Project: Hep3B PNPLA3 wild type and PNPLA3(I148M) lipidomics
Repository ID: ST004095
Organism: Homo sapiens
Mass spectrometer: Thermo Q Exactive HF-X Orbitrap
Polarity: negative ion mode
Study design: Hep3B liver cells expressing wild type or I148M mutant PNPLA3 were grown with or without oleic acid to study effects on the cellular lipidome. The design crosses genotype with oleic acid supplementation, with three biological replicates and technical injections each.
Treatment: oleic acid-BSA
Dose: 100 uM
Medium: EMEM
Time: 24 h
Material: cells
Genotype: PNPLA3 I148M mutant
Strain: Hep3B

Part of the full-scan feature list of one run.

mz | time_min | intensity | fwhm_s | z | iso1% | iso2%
715.6130 | 5.47 | 1.7e5 | 13 | 1 | 42 | 31
349.2360 | 5.47 | 1.6e5 | 13 | - | - | -
452.9226 | 5.47 | 1.4e5 | 17 | - | - | -
440.8886 | 5.47 | 1.4e5 | 15 | - | - | -
582.8804 | 5.47 | 1.3e5 | 15 | - | - | -
576.8633 | 5.47 | 1.0e5 | 16 | - | - | -
372.9013 | 5.47 | 1.0e5 | 13 | - | - | -
362.9415 | 5.47 | 1.0e5 | 12 | - | - | -
760.5854 | 5.47 | 9.9e4 | 8 | - | - | -
348.9539 | 5.47 | 9.2e4 | 12 | - | - | -
534.8876 | 5.47 | 6.8e4 | 12 | - | - | -
618.8514 | 5.47 | 6.5e4 | 16 | - | - | -
602.8750 | 5.47 | 6.5e4 | 9 | - | - | -
413.1635 | 5.47 | 6.2e4 | 10 | - | - | -
723.6261 | 5.47 | 5.7e4 | 13 | - | - | -
830.5949 | 5.47 | 5.3e4 | 14 | - | - | -
536.8844 | 5.47 | 5.1e4 | 13 | - | - | -
396.8908 | 5.47 | 4.8e4 | 13 | - | - | -
329.2333 | 5.47 | 4.7e4 | 18 | - | - | -
231.9854 | 5.47 | 4.2e4 | 15 | - | - | -
563.5043 | 5.48 | 3.4e5 | 6 | 1 | 51 | -
212.9788 | 5.48 | 3.3e5 | 43 | - | - | -
293.1758 | 5.48 | 3.2e5 | 18 | 1 | 25 | -
743.5945 | 5.48 | 2.4e5 | 15 | 1 | 52 | -
446.9055 | 5.48 | 2.2e5 | 14 | - | - | -
662.4218 | 5.48 | 1.9e5 | 5 | 1 | 41 | -
299.9189 | 5.48 | 1.5e5 | 5 | - | - | -
517.1485 | 5.48 | 1.3e5 | 11 | - | - | -
520.9100 | 5.48 | 1.2e5 | 16 | - | - | -
417.2233 | 5.48 | 1.1e5 | 9 | - | - | -
297.1529 | 5.48 | 1.1e5 | 17 | - | - | -
300.9747 | 5.48 | 9.8e4 | 18 | - | - | -
368.9613 | 5.48 | 9.2e4 | 27 | - | - | -
459.1287 | 5.48 | 8.6e4 | 5 | - | - | -
457.1281 | 5.48 | 7.7e4 | 5 | - | - | -
492.8994 | 5.48 | 7.6e4 | 12 | - | - | -
265.1477 | 5.48 | 7.5e4 | 11 | - | - | -
430.9294 | 5.48 | 7.5e4 | 8 | - | - | -
530.8670 | 5.48 | 7.5e4 | 14 | - | - | -
394.8915 | 5.48 | 5.6e4 | 16 | - | - | -
644.8510 | 5.48 | 5.2e4 | 19 | - | - | -
456.1292 | 5.48 | 5.0e4 | 7 | - | - | -
211.0971 | 5.48 | 5.0e4 | 18 | - | - | -
624.8682 | 5.48 | 4.5e4 | 21 | - | - | -
468.8963 | 5.48 | 4.4e4 | 16 | - | - | -
791.6136 | 5.48 | 4.2e4 | 20 | - | - | -
378.9182 | 5.50 | 3.0e5 | 13 | - | - | -
242.9432 | 5.50 | 2.7e5 | 14 | - | - | -
310.9310 | 5.50 | 2.2e5 | 13 | - | - | -
473.2824 | 5.50 | 2.1e5 | 17 | 1 | 31 | -
294.9500 | 5.50 | 2.0e5 | 14 | - | - | -
264.9342 | 5.50 | 1.8e5 | 17 | - | - | -
426.1714 | 5.50 | 1.6e5 | 15 | 1 | 28 | -
304.9139 | 5.50 | 1.6e5 | 14 | - | - | -
288.9364 | 5.50 | 1.0e5 | 9 | - | - | -
409.3110 | 5.50 | 9.2e4 | 18 | - | - | -
214.5060 | 5.50 | 7.9e4 | 10 | - | - | -
462.8794 | 5.50 | 7.6e4 | 13 | - | - | -
221.1543 | 5.50 | 7.1e4 | 18 | - | - | -
598.8547 | 5.50 | 6.5e4 | 16 | - | - | -
236.1051 | 5.50 | 6.4e4 | 16 | - | - | -
1081.7830 | 5.50 | 6.1e4 | 9 | - | - | -
271.2280 | 5.50 | 5.9e4 | 19 | - | - | -
395.1739 | 5.50 | 5.7e4 | 9 | - | - | -
297.2434 | 5.50 | 5.3e4 | 19 | - | - | -
302.8302 | 5.50 | 5.2e4 | 16 | - | - | -
779.5302 | 5.50 | 5.1e4 | 5 | - | - | -
527.3379 | 5.50 | 4.3e4 | 12 | - | - | -
340.2032 | 5.50 | 4.2e4 | 6 | - | - | -
271.0159 | 5.51 | 3.0e5 | 18 | - | - | -
357.2799 | 5.51 | 2.4e5 | 8 | 1 | 33 | -
816.6073 | 5.51 | 1.4e5 | 18 | - | - | -
533.1434 | 5.51 | 1.0e5 | 14 | - | - | -
686.8383 | 5.51 | 4.9e4 | 22 | - | - | -
285.2071 | 5.51 | 4.6e4 | 19 | - | - | -
840.6216 | 5.53 | 1.6e5 | 18 | - | - | -
210.9688 | 5.84 | 4.5e4 | 91 | - | - | -
533.2919 | 5.94 | 5.1e4 | 7 | 1 | 26 | -
622.4092 | 6.00 | 7.5e4 | 15 | - | - | -
596.3935 | 6.03 | 9.3e4 | 13 | - | - | -
534.3566 | 6.08 | 2.5e5 | 8 | 1 | 29 | 5
508.3408 | 6.09 | 1.3e5 | 6 | 1 | 31 | -
300.0965 | 6.14 | 1.7e5 | 81 | - | - | -
764.6072 | 6.16 | 7.4e4 | 27 | 1 | 21 | 22
812.5858 | 6.17 | 4.5e4 | 22 | - | - | -
737.5802 | 6.19 | 7.0e4 | 22 | - | - | -
760.5857 | 6.19 | 3.9e4 | 28 | 1 | 52 | -
742.6323 | 6.20 | 1.3e5 | 23 | - | - | -
859.5878 | 6.22 | 3.1e5 | 17 | 1 | 70 | 28
715.6132 | 6.22 | 6.6e4 | 16 | 1 | 50 | 38
793.6294 | 6.23 | 3.3e5 | 17 | 1 | 49 | 14
815.6046 | 6.23 | 1.4e5 | 23 | - | - | -
839.6189 | 6.23 | 9.6e4 | 16 | 1 | 63 | 25
738.5832 | 6.23 | 4.5e4 | 15 | 1 | 29 | -
811.5826 | 6.25 | 8.6e4 | 18 | - | - | -
743.6355 | 6.25 | 6.4e4 | 25 | - | - | -
446.3767 | 6.26 | 8.8e4 | 10 | 1 | 34 | -
353.3063 | 6.46 | 4.2e4 | 6 | - | - | -
212.9646 | 6.49 | 5.1e4 | 74 | - | - | -
580.3984 | 6.69 | 4.1e4 | 10 | - | - | -
494.3624 | 6.80 | 7.9e4 | 11 | 1 | 31 | -
327.2904 | 6.82 | 4.0e4 | 6 | - | - | -
582.4141 | 6.88 | 5.5e4 | 14 | 1 | 42 | -
839.4874 | 7.01 | 1.9e5 | 6 | 1 | 52 | 16
348.9540 | 7.06 | 4.4e4 | 25 | - | - | -
368.9614 | 7.07 | 7.6e4 | 12 | - | - | -
758.5878 | 7.07 | 4.9e4 | 11 | 1 | 62 | -
407.1686 | 7.07 | 4.7e4 | 9 | - | - | -
715.6133 | 7.09 | 1.1e5 | 14 | 1 | 43 | 36
760.5857 | 7.09 | 5.9e4 | 59 | - | - | -
738.5829 | 7.09 | 5.6e4 | 16 | - | - | -
811.5821 | 7.10 | 1.9e5 | 12 | 1 | 47 | -
271.0160 | 7.10 | 1.8e5 | 22 | - | - | -
887.6187 | 7.10 | 5.8e4 | 8 | 1 | 54 | -
534.8873 | 7.10 | 4.3e4 | 8 | - | - | -
618.8517 | 7.10 | 3.7e4 | 12 | - | - | -
232.9863 | 7.12 | 1.7e5 | 14 | - | - | -
815.4876 | 7.12 | 1.1e5 | 6 | 1 | 61 | -
773.6417 | 7.12 | 6.6e4 | 12 | 1 | 50 | -
1043.0504 | 7.12 | 5.3e4 | 13 | - | - | -
829.5921 | 7.12 | 5.2e4 | 7 | 1 | 53 | -
288.9367 | 7.12 | 5.1e4 | 8 | - | - | -
221.1543 | 7.12 | 5.0e4 | 8 | - | - | -
508.8761 | 7.12 | 4.5e4 | 10 | - | - | -
821.6599 | 7.12 | 3.8e4 | 8 | - | - | -
735.5820 | 7.13 | 2.9e5 | 46 | 1 | 46 | 39
283.2642 | 7.13 | 2.5e5 | 6 | 1 | 15 | -
742.6318 | 7.13 | 1.8e5 | 14 | 1 | 49 | -
399.1842 | 7.13 | 1.4e5 | 7 | 1 | 31 | -
294.9500 | 7.13 | 1.3e5 | 13 | - | - | -
446.9057 | 7.13 | 1.3e5 | 10 | - | - | -
520.9100 | 7.13 | 1.2e5 | 13 | - | - | -
452.9226 | 7.13 | 1.0e5 | 10 | - | - | -
481.3321 | 7.13 | 9.3e4 | 7 | 1 | 26 | -
743.5948 | 7.13 | 8.9e4 | 11 | 1 | 60 | -
425.2001 | 7.13 | 7.5e4 | 5 | - | - | -
264.9343 | 7.13 | 7.5e4 | 11 | - | - | -
409.2051 | 7.13 | 6.8e4 | 9 | 1 | 26 | -
207.0882 | 7.13 | 6.4e4 | 11 | - | - | -
300.9753 | 7.13 | 5.5e4 | 11 | - | - | -
588.8977 | 7.13 | 5.0e4 | 11 | - | - | -
556.8802 | 7.13 | 4.9e4 | 10 | - | - | -
857.5968 | 7.13 | 4.7e4 | 7 | - | - | -
274.9768 | 7.13 | 4.5e4 | 7 | - | - | -
226.9655 | 7.13 | 4.4e4 | 17 | - | - | -
535.1592 | 7.13 | 4.3e4 | 5 | - | - | -
440.8887 | 7.13 | 4.3e4 | 9 | - | - | -
239.0922 | 7.13 | 4.0e4 | 8 | - | - | -
839.6187 | 7.15 | 3.2e5 | 9 | 1 | 66 | 56
309.2798 | 7.15 | 3.1e5 | 7 | 1 | 22 | -
293.1758 | 7.15 | 1.7e5 | 9 | 1 | 19 | -
316.9476 | 7.15 | 1.7e5 | 10 | - | - | -
378.9182 | 7.15 | 1.4e5 | 11 | - | - | -
514.8931 | 7.15 | 1.3e5 | 9 | - | - | -
310.9312 | 7.15 | 1.2e5 | 9 | - | - | -
473.2826 | 7.15 | 1.2e5 | 5 | 1 | 32 | -
383.1896 | 7.15 | 1.1e5 | 12 | - | - | -
409.3111 | 7.15 | 1.1e5 | 13 | - | - | -
582.8805 | 7.15 | 7.4e4 | 10 | - | - | -
304.9139 | 7.15 | 7.4e4 | 11 | - | - | -
214.5034 | 7.15 | 6.1e4 | 14 | - | - | -
857.5726 | 7.15 | 5.3e4 | 12 | 1 | 69 | -
650.8679 | 7.15 | 4.9e4 | 9 | - | - | -
550.8637 | 7.15 | 4.4e4 | 11 | - | - | -
530.8671 | 7.15 | 4.4e4 | 5 | - | - | -
355.2855 | 7.15 | 4.2e4 | 7 | - | - | -
372.9013 | 7.15 | 4.2e4 | 11 | - | - | -
699.6056 | 7.15 | 4.1e4 | 4 | - | - | -
624.8684 | 7.15 | 4.0e4 | 11 | - | - | -
1045.0661 | 7.15 | 4.0e4 | 15 | - | - | -
430.9292 | 7.15 | 3.8e4 | 9 | - | - | -
789.5290 | 7.16 | 1.7e5 | 7 | 1 | 51 | 17
242.9944 | 7.16 | 5.4e4 | 14 | - | - | -
791.6131 | 7.16 | 4.4e4 | 9 | - | - | -
566.9047 | 7.16 | 3.8e4 | 10 | - | - | -
362.9416 | 7.18 | 5.9e4 | 10 | - | - | -
576.8635 | 7.18 | 3.9e4 | 11 | - | - | -
593.4058 | 7.29 | 1.0e5 | 9 | 1 | 43 | -
299.9190 | 7.30 | 1.6e5 | 4 | - | - | -
210.8836 | 7.30 | 1.1e5 | 6 | - | - | -
207.9308 | 7.30 | 7.7e4 | 4 | - | - | -
212.8812 | 7.30 | 7.3e4 | 5 | - | - | -
232.9308 | 7.30 | 6.4e4 | 4 | - | - | -
691.5036 | 7.38 | 5.5e4 | 13 | 1 | 55 | -
202.9285 | 7.39 | 4.2e4 | 8 | - | - | -
765.4719 | 7.41 | 9.3e4 | 6 | 1 | 46 | -
803.1972 | 7.42 | 4.0e4 | 7 | 1 | 60 | 65
841.6273 | 7.48 | 8.9e4 | 18 | 1 | 41 | -
1001.4776 | 7.48 | 4.9e4 | 7 | 1 | 82 | -
933.4902 | 7.50 | 1.4e5 | 5 | 1 | 56 | -
296.8931 | 7.50 | 5.3e4 | 12 | - | - | -
1069.4651 | 7.50 | 4.5e4 | 4 | - | - | -
275.0763 | 7.51 | 5.9e4 | 90 | - | - | -
229.9053 | 7.53 | 5.7e4 | 83 | - | - | -
214.5056 | 7.53 | 3.9e4 | 5 | - | - | -
650.4406 | 7.54 | 1.1e5 | 13 | - | - | -
562.3878 | 7.59 | 2.7e5 | 7 | 1 | 38 | 6
506.3614 | 7.59 | 3.7e4 | 7 | 1 | 35 | -
717.5193 | 7.62 | 1.8e5 | 11 | 1 | 43 | 15
536.3721 | 7.74 | 1.9e5 | 7 | 1 | 31 | 9
717.4719 | 7.85 | 1.1e5 | 17 | 1 | 49 | -
750.4834 | 7.85 | 7.0e4 | 6 | 1 | 48 | -
843.5179 | 7.94 | 1.2e5 | 5 | 1 | 56 | 14
767.4877 | 7.99 | 7.8e4 | 15 | 1 | 49 | -
705.5192 | 8.14 | 1.3e5 | 13 | 1 | 50 | -
743.4877 | 8.15 | 2.1e5 | 10 | 1 | 41 | 12
901.5456 | 8.18 | 4.0e4 | 5 | 1 | 62 | -
837.5294 | 8.23 | 6.4e4 | 6 | 1 | 46 | -
829.4886 | 8.23 | 4.8e4 | 6 | 1 | 46 | -
805.5032 | 8.25 | 2.3e5 | 7 | 1 | 54 | 14
866.5559 | 8.25 | 4.4e4 | 10 | 1 | 39 | -
842.5560 | 8.28 | 8.5e4 | 16 | 1 | 43 | -
843.5187 | 8.29 | 2.8e5 | 10 | 1 | 58 | 17
720.4825 | 8.32 | 5.1e4 | 18 | - | - | -
214.5043 | 8.35 | 4.4e4 | 24 | - | - | -
735.5306 | 8.37 | 4.5e4 | 8 | 1 | 47 | -
868.5709 | 8.38 | 5.1e4 | 30 | 1 | 54 | -
763.5612 | 8.40 | 9.7e4 | 17 | 1 | 47 | 16
690.4508 | 8.40 | 7.4e4 | 7 | - | - | -
821.5195 | 8.40 | 6.0e4 | 7 | - | - | -
856.5067 | 8.41 | 7.7e4 | 5 | - | - | -
820.5712 | 8.41 | 7.2e4 | 14 | 1 | 34 | -
1082.6484 | 8.41 | 4.9e4 | 6 | 1 | 74 | -
691.4558 | 8.43 | 9.2e4 | 15 | 1 | 36 | -
1269.7320 | 8.44 | 8.2e4 | 8 | 1 | 67 | 26
731.5350 | 8.44 | 8.2e4 | 21 | - | - | -
314.1122 | 8.44 | 6.7e4 | 88 | - | - | -
780.5186 | 8.49 | 6.5e4 | 15 | 1 | 62 | -
731.4879 | 8.50 | 5.6e4 | 14 | 1 | 36 | -
804.5189 | 8.50 | 5.5e4 | 11 | - | - | -
520.3773 | 8.52 | 1.9e5 | 7 | 1 | 26 | -
855.5037 | 8.53 | 1.5e5 | 5 | 1 | 55 | 15
797.5174 | 8.53 | 1.5e5 | 14 | 1 | 33 | 10
210.9687 | 8.53 | 5.5e4 | 101 | - | - | -
1040.6380 | 8.55 | 1.7e5 | 8 | 1 | 60 | 21
920.5963 | 8.55 | 9.1e4 | 7 | 1 | 61 | -
355.3219 | 8.55 | 5.5e4 | 7 | - | - | -
764.4990 | 8.56 | 1.2e5 | 6 | 1 | 46 | -
945.2032 | 8.56 | 3.8e4 | 4 | 1 | 44 | 71
244.9005 | 8.59 | 4.1e4 | 49 | - | - | -
761.5457 | 8.61 | 2.5e5 | 9 | 1 | 45 | -
708.4612 | 8.62 | 1.0e5 | 7 | 1 | 47 | -
805.4877 | 8.64 | 1.7e5 | 5 | 1 | 48 | -
926.5558 | 8.67 | 3.9e4 | 11 | - | - | -
1370.7784 | 8.68 | 6.3e4 | 5 | 1 | 66 | 38
522.3933 | 8.68 | 6.2e4 | 15 | - | - | -
212.9645 | 8.70 | 5.1e4 | 77 | - | - | -
869.5338 | 8.71 | 2.1e5 | 7 | 1 | 50 | 15
743.4871 | 8.71 | 1.9e5 | 7 | - | - | -
901.5456 | 8.71 | 6.7e4 | 4 | - | - | -
757.5027 | 8.71 | 6.6e4 | 17 | - | - | -
368.9614 | 8.71 | 5.9e4 | 17 | - | - | -
872.5438 | 8.71 | 5.3e4 | 10 | - | - | -
717.4718 | 8.73 | 1.3e5 | 7 | - | - | -
857.5706 | 8.73 | 4.0e4 | 5 | - | - | -
297.0591 | 8.73 | 3.9e4 | 29 | - | - | -
212.9104 | 8.74 | 2.7e5 | 103 | - | - | -
227.9815 | 8.74 | 4.5e4 | 15 | - | - | -
348.9540 | 8.76 | 5.8e4 | 34 | - | - | -
594.4350 | 8.76 | 5.7e4 | 6 | - | - | -
359.0708 | 8.76 | 5.1e4 | 13 | - | - | -
692.5592 | 8.76 | 4.1e4 | 10 | - | - | -
384.9353 | 8.77 | 3.3e5 | 33 | - | - | -
815.5614 | 8.77 | 1.8e5 | 25 | 1 | 60 | -
666.4508 | 8.77 | 1.0e5 | 8 | - | - | -
861.4899 | 8.77 | 5.9e4 | 6 | - | - | -
1167.7008 | 8.79 | 1.6e5 | 6 | 1 | 52 | -
718.5744 | 8.79 | 1.6e5 | 25 | 1 | 48 | -
842.5569 | 8.79 | 4.8e4 | 13 | - | - | -
950.4797 | 8.79 | 4.2e4 | 5 | - | - | -
249.9635 | 8.82 | 2.5e5 | 72 | - | - | -
236.9298 | 8.82 | 7.1e4 | 47 | - | - | -
691.5554 | 8.82 | 5.6e4 | 22 | - | - | -
784.4927 | 8.82 | 5.4e4 | 4 | - | - | -
825.5364 | 8.83 | 8.6e4 | 15 | - | - | -
218.8775 | 8.83 | 5.4e4 | 15 | - | - | -
232.9863 | 8.85 | 1.8e5 | 44 | - | - | -
610.4451 | 8.85 | 1.0e5 | 19 | 1 | 38 | -
762.5089 | 8.85 | 4.9e4 | 8 | - | - | -
234.9291 | 8.85 | 4.2e4 | 13 | - | - | -
530.3098 | 8.85 | 3.8e4 | 10 | - | - | -
271.0159 | 8.86 | 3.2e5 | 44 | - | - | -
430.0690 | 8.86 | 5.2e4 | 13 | - | - | -
212.9787 | 8.88 | 3.4e5 | 114 | - | - | -
203.0596 | 8.88 | 5.7e4 | 21 | - | - | -
249.9778 | 8.89 | 2.5e5 | 4 | - | - | -
220.8771 | 8.89 | 1.6e5 | 17 | - | - | -
222.8778 | 8.89 | 1.4e5 | 92 | - | - | -
224.8799 | 8.89 | 6.5e4 | 90 | - | - | -
811.5828 | 8.92 | 3.1e5 | 9 | 1 | 61 | -
214.5029 | 8.92 | 2.4e5 | 9 | - | - | -
681.6153 | 8.92 | 1.9e5 | 5 | - | - | -
1023.4797 | 8.92 | 1.8e5 | 11 | - | - | -
407.1686 | 8.92 | 1.8e5 | 10 | - | - | -
1017.4627 | 8.92 | 1.7e5 | 7 | - | - | -
743.4868 | 8.92 | 1.3e5 | 11 | 1 | 69 | -
481.3320 | 8.92 | 9.7e4 | 11 | - | - | -
221.8783 | 8.92 | 8.7e4 | 9 | - | - | -
221.1543 | 8.92 | 8.4e4 | 10 | - | - | -
411.3841 | 8.92 | 7.7e4 | 12 | - | - | -
239.0921 | 8.92 | 7.3e4 | 11 | - | - | -
409.3110 | 8.92 | 6.4e4 | 10 | - | - | -
293.1757 | 8.94 | 3.2e5 | 8 | 1 | 28 | -
839.6182 | 8.94 | 2.5e5 | 10 | 1 | 62 | 72
829.5909 | 8.94 | 2.1e5 | 6 | 1 | 36 | -
727.5994 | 8.94 | 1.7e5 | 5 | - | - | -
742.6319 | 8.94 | 1.6e5 | 10 | 1 | 44 | -
294.9502 | 8.94 | 1.5e5 | 17 | - | - | -
949.4751 | 8.94 | 1.5e5 | 9 | 1 | 84 | -
682.6183 | 8.94 | 1.5e5 | 6 | - | - | -
1495.0561 | 8.94 | 1.3e5 | 4 | - | - | -
743.5946 | 8.94 | 1.3e5 | 9 | 1 | 62 | -
264.9343 | 8.94 | 1.2e5 | 19 | - | - | -
826.4012 | 8.94 | 1.2e5 | 6 | - | - | -
1091.4672 | 8.94 | 1.1e5 | 7 | - | - | -
302.8307 | 8.94 | 1.1e5 | 6 | - | - | -
1085.4504 | 8.94 | 1.0e5 | 9 | - | - | -
204.8844 | 8.94 | 1.0e5 | 8 | - | - | -
1153.4369 | 8.94 | 1.0e5 | 12 | - | - | -
204.8794 | 8.94 | 9.4e4 | 7 | - | - | -
455.4105 | 8.94 | 8.3e4 | 11 | - | - | -
764.6064 | 8.94 | 7.2e4 | 7 | - | - | -
1159.4551 | 8.94 | 7.0e4 | 7 | - | - | -
489.2770 | 8.94 | 6.1e4 | 8 | - | - | -
326.1875 | 8.94 | 5.7e4 | 20 | - | - | -
269.2122 | 8.94 | 5.2e4 | 20 | - | - | -
749.6020 | 8.95 | 3.3e5 | 12 | 1 | 51 | -
473.2822 | 8.95 | 2.3e5 | 7 | 1 | 37 | -
1640.0405 | 8.95 | 1.7e5 | 5 | 1 | 129 | 55
794.5519 | 8.95 | 9.1e4 | 9 | - | - | -
791.6136 | 8.95 | 8.7e4 | 8 | - | - | -
236.1049 | 8.95 | 7.3e4 | 11 | - | - | -
486.9969 | 8.95 | 6.7e4 | 26 | - | - | -
280.9830 | 8.95 | 6.4e4 | 20 | - | - | -
933.4980 | 8.95 | 6.2e4 | 11 | - | - | -
721.5013 | 8.95 | 5.5e4 | 12 | - | - | -
795.5874 | 8.97 | 3.3e5 | 28 | 1 | 45 | -
787.5223 | 8.97 | 2.6e5 | 11 | - | - | -
552.4633 | 8.97 | 2.4e5 | 7 | 1 | 38 | -
737.5799 | 8.97 | 7.5e4 | 29 | - | - | -
202.9283 | 8.97 | 6.1e4 | 16 | - | - | -
297.2434 | 8.97 | 5.0e4 | 10 | - | - | -
1024.4838 | 8.98 | 1.2e5 | 11 | - | - | -
214.4983 | 8.98 | 8.5e4 | 10 | - | - | -
766.5238 | 8.98 | 6.5e4 | 14 | - | - | -
250.9645 | 8.98 | 6.0e4 | 15 | - | - | -
204.9398 | 8.98 | 4.5e4 | 5 | - | - | -
780.4823 | 9.00 | 1.5e5 | 7 | 1 | 48 | -
210.8836 | 9.00 | 5.2e4 | 5 | - | - | -
788.5256 | 9.01 | 1.3e5 | 11 | 1 | 30 | -
956.5606 | 9.01 | 9.2e4 | 6 | - | - | -
923.4982 | 9.01 | 5.3e4 | 8 | - | - | -
1354.7841 | 9.03 | 1.7e5 | 6 | 1 | 66 | 28
720.4940 | 9.03 | 1.1e5 | 8 | - | - | -
314.1121 | 9.03 | 6.5e4 | 22 | - | - | -
856.5128 | 9.03 | 5.9e4 | 7 | - | - | -
229.9056 | 9.03 | 4.6e4 | 9 | - | - | -
329.0325 | 9.04 | 1.7e5 | 121 | - | - | -
758.4766 | 9.04 | 5.2e4 | 7 | - | - | -
514.8932 | 9.04 | 4.6e4 | 11 | - | - | -
430.0689 | 9.06 | 5.8e4 | 43 | - | - | -
297.0589 | 9.06 | 4.9e4 | 7 | - | - | -
520.9099 | 9.06 | 4.8e4 | 15 | - | - | -
858.5284 | 9.06 | 4.3e4 | 6 | - | - | -
815.5601 | 9.07 | 1.0e5 | 14 | 1 | 68 | -
718.5744 | 9.09 | 1.2e5 | 12 | - | - | -
219.8782 | 9.09 | 9.9e4 | 85 | - | - | -
881.4776 | 9.09 | 7.1e4 | 19 | - | - | -
368.9613 | 9.09 | 5.4e4 | 13 | - | - | -
774.5205 | 9.09 | 4.0e4 | 7 | - | - | -
764.6062 | 9.09 | 3.8e4 | 7 | - | - | -
857.5230 | 9.10 | 8.0e4 | 8 | - | - | -
348.9541 | 9.10 | 5.8e4 | 9 | - | - | -
378.9184 | 9.10 | 5.8e4 | 10 | - | - | -
310.9309 | 9.10 | 5.6e4 | 30 | - | - | -
806.4974 | 9.12 | 3.0e5 | 7 | 1 | 34 | -
691.5555 | 9.12 | 5.2e4 | 21 | 1 | 54 | -
210.9687 | 9.12 | 4.9e4 | 41 | - | - | -
846.4991 | 9.12 | 4.0e4 | 6 | - | - | -
760.4889 | 9.14 | 1.6e5 | 6 | - | - | -
869.5192 | 9.14 | 1.4e5 | 6 | 1 | 65 | -
783.5188 | 9.14 | 5.6e4 | 16 | - | - | -
218.8774 | 9.14 | 5.0e4 | 25 | - | - | -
203.0597 | 9.14 | 4.9e4 | 51 | - | - | -
705.4703 | 9.17 | 1.1e5 | 6 | - | - | -
704.4656 | 9.17 | 1.0e5 | 6 | - | - | -
750.6056 | 9.17 | 1.0e5 | 18 | - | - | -
790.4855 | 9.17 | 9.2e4 | 16 | - | - | -
1143.6451 | 9.17 | 7.0e4 | 5 | - | - | -
767.4871 | 9.17 | 6.8e4 | 6 | - | - | -
820.5666 | 9.17 | 5.7e4 | 9 | - | - | -
858.4741 | 9.17 | 5.3e4 | 13 | - | - | -
876.5125 | 9.17 | 4.8e4 | 12 | - | - | -
1017.5009 | 9.18 | 7.5e4 | 10 | - | - | -
792.5397 | 9.18 | 6.4e4 | 38 | - | - | -
1079.4706 | 9.18 | 4.6e4 | 13 | - | - | -
845.5338 | 9.20 | 3.0e5 | 9 | 1 | 60 | 16
842.5543 | 9.20 | 5.0e4 | 20 | - | - | -
732.5198 | 9.20 | 4.3e4 | 6 | - | - | -
211.0971 | 9.20 | 4.1e4 | 14 | - | - | -
